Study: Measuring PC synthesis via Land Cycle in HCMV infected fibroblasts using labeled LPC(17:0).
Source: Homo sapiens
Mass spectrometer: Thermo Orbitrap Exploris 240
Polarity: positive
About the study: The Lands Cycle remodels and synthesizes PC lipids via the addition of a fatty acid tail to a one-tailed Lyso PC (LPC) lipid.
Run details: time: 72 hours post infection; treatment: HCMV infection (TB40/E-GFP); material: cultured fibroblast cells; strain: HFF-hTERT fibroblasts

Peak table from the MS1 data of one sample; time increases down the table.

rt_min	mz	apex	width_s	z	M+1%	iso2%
7.08	768.5628	4.8e5	6	-	-	-
7.08	786.5031	4.1e5	5	-	-	-
7.08	817.5719	3.7e5	4	-	-	-
7.08	819.5889	3.3e5	6	-	-	-
7.08	655.5656	3.1e5	4	-	-	-
7.08	793.5559	3.0e5	24	-	-	-
7.08	678.5428	3.0e5	10	-	-	-
7.08	824.5795	2.8e5	10	-	-	-
7.08	703.5100	2.8e5	3	-	-	-
7.08	837.5824	2.5e5	8	-	-	-
7.08	466.2586	2.5e5	29	-	-	-
7.08	517.4464	2.5e5	8	-	-	-
7.08	515.3865	1.8e5	27	-	-	-
7.08	603.5344	1.8e5	3	-	-	-
7.08	464.2639	1.7e5	13	-	-	-
7.10	811.5996	9.8e5	17	-	-	-
7.10	740.5931	7.0e5	13	-	-	-
7.10	774.5031	6.9e5	6	1	58	-
7.10	782.5304	2.7e5	6	-	-	-
7.10	795.6257	1.9e5	8	-	-	-
7.10	462.2655	1.8e5	7	-	-	-
7.10	822.5626	1.5e5	3	-	-	-
7.11	686.1998	3.0e5	12	-	-	-
7.11	611.1838	2.5e5	15	-	-	-
7.11	760.2181	2.5e5	18	3	130	-
7.11	624.2357	2.0e5	8	-	-	-
7.12	576.4960	2.3e5	3	-	-	-
7.12	664.4564	2.3e5	10	-	-	-
7.12	279.1589	1.4e5	6	-	-	-
7.13	744.4928	9.8e5	5	1	40	-
7.13	903.5938	6.3e5	5	1	41	-
7.13	925.5758	5.5e5	7	1	76	-
7.13	762.5031	5.4e5	6	-	-	-
7.13	546.4854	3.3e5	3	-	-	-
7.13	766.4743	2.5e5	3	-	-	-
7.13	419.2621	1.5e5	22	-	-	-
7.15	631.5654	6.2e5	7	1	56	-
7.15	812.6023	5.1e5	14	-	-	-
7.15	891.5936	4.8e5	6	1	65	-
7.15	814.6023	3.1e5	4	-	-	-
